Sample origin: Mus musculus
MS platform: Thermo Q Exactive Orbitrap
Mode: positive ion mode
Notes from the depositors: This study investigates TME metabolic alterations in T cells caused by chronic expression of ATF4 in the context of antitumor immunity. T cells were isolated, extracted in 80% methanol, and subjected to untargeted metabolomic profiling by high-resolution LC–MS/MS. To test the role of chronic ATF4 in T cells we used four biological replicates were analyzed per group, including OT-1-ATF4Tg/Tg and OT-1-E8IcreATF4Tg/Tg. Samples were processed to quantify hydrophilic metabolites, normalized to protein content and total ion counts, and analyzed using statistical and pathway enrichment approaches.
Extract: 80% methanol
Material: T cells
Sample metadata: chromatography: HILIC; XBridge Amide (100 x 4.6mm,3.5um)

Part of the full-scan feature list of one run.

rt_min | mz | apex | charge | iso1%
12.39 | 228.9834 | 2.2e5 | - | -
12.39 | 855.4986 | 2.1e5 | - | -
12.39 | 691.9938 | 1.8e5 | - | -
12.39 | 796.9561 | 1.7e5 | - | -
12.39 | 132.9871 | 1.5e5 | - | -
12.39 | 130.9577 | 1.5e5 | - | -
12.39 | 543.9821 | 1.4e5 | - | -
12.39 | 436.0114 | 1.3e5 | - | -
12.39 | 68.9958 | 8.6e4 | - | -
12.42 | 743.9743 | 5.0e5 | 2 | 63
12.42 | 418.9883 | 4.8e5 | - | -
12.42 | 474.0050 | 4.2e5 | - | -
12.42 | 444.9847 | 3.6e5 | 2 | 36
12.42 | 580.4710 | 3.0e5 | - | -
12.42 | 146.0125 | 2.9e5 | - | -
12.42 | 294.9636 | 2.3e5 | - | -
12.42 | 350.9720 | 2.3e5 | - | -
12.42 | 657.9781 | 2.0e5 | - | -
12.42 | 584.9842 | 1.8e5 | - | -
12.42 | 709.0220 | 1.7e5 | - | -
12.42 | 837.9559 | 1.6e5 | - | -
12.42 | 829.0010 | 1.6e5 | - | -
12.42 | 408.0585 | 1.6e5 | - | -
12.42 | 773.9966 | 1.3e5 | - | -
12.42 | 562.9280 | 1.2e5 | - | -
12.42 | 187.0630 | 1.0e5 | - | -
12.45 | 545.0179 | 5.2e5 | - | -
12.45 | 82.0263 | 3.7e5 | - | -
12.45 | 664.9964 | 2.6e5 | - | -
12.45 | 654.9673 | 2.4e5 | - | -
12.45 | 168.1471 | 2.0e5 | - | -
12.45 | 791.0247 | 1.8e5 | - | -
12.45 | 569.4794 | 1.4e5 | - | -
12.45 | 492.9595 | 1.3e5 | - | -
12.45 | 867.4782 | 1.3e5 | - | -
12.47 | 500.9917 | 3.1e5 | - | -
12.47 | 472.9966 | 2.9e5 | - | -
12.47 | 328.9535 | 2.8e5 | - | -
12.47 | 786.9535 | 2.8e5 | - | -
12.47 | 105.1022 | 2.2e5 | - | -
12.47 | 147.0158 | 2.0e5 | - | -
12.47 | 539.4700 | 2.0e5 | - | -
12.47 | 186.9762 | 1.9e5 | - | -
12.47 | 298.0248 | 1.7e5 | - | -
12.47 | 64.0208 | 1.6e5 | - | -
12.47 | 540.9715 | 1.3e5 | - | -
12.47 | 84.5550 | 1.2e5 | - | -
12.47 | 310.0241 | 1.1e5 | - | -
12.47 | 128.7503 | 8.1e4 | - | -
12.47 | 93.6668 | 7.6e4 | - | -
12.50 | 638.5123 | 4.9e5 | - | -
12.50 | 854.9970 | 4.9e5 | - | -
12.50 | 597.5112 | 4.3e5 | - | -
12.50 | 66.3325 | 3.7e5 | - | -
12.50 | 75.4449 | 3.5e5 | - | -
12.50 | 761.5153 | 3.1e5 | - | -
12.50 | 773.4955 | 2.7e5 | - | -
12.50 | 843.5171 | 2.4e5 | - | -
12.50 | 75.4436 | 2.1e5 | - | -
12.50 | 504.0779 | 2.0e5 | - | -
12.50 | 509.9468 | 2.0e5 | - | -
12.50 | 166.0166 | 2.0e5 | - | -
12.50 | 785.4759 | 2.0e5 | - | -
12.50 | 87.7489 | 2.0e5 | - | -
12.50 | 84.5564 | 1.7e5 | - | -
12.50 | 376.9668 | 1.7e5 | - | -
12.50 | 108.2496 | 1.4e5 | - | -
12.50 | 896.5001 | 1.4e5 | - | -
12.50 | 858.9895 | 1.3e5 | - | -
12.50 | 93.6678 | 1.1e5 | - | -
12.50 | 62.4864 | 7.2e4 | - | -
12.53 | 244.0529 | 4.7e5 | - | -
12.53 | 351.0189 | 4.5e5 | - | -
12.53 | 490.9628 | 4.2e5 | - | -
12.53 | 691.4937 | 4.0e5 | - | -
12.53 | 67.2484 | 3.7e5 | - | -
12.53 | 534.9750 | 3.6e5 | - | -
12.53 | 720.5153 | 3.6e5 | - | -
12.53 | 390.9936 | 3.6e5 | - | -
12.53 | 679.5131 | 3.5e5 | - | -
12.53 | 422.0743 | 3.4e5 | - | -
12.53 | 884.0173 | 3.3e5 | 2 | 62
12.53 | 627.0192 | 3.2e5 | - | -
12.53 | 621.4716 | 3.1e5 | - | -
12.53 | 572.9651 | 3.0e5 | - | -
12.53 | 146.0127 | 2.6e5 | - | -
12.53 | 528.4791 | 2.4e5 | - | -
12.53 | 351.0298 | 2.0e5 | - | -
12.53 | 591.9496 | 2.0e5 | - | -
12.53 | 177.0497 | 1.9e5 | - | -
12.53 | 268.9703 | 1.9e5 | - | -
12.53 | 518.9901 | 1.8e5 | - | -
12.53 | 698.9789 | 1.8e5 | - | -
12.53 | 746.9988 | 1.7e5 | - | -
12.53 | 826.4790 | 1.6e5 | - | -
12.53 | 587.9560 | 1.6e5 | - | -
12.53 | 556.9938 | 1.4e5 | - | -
12.53 | 628.9575 | 1.3e5 | - | -
12.53 | 256.9984 | 8.1e4 | - | -
12.56 | 187.0449 | 4.7e5 | - | -
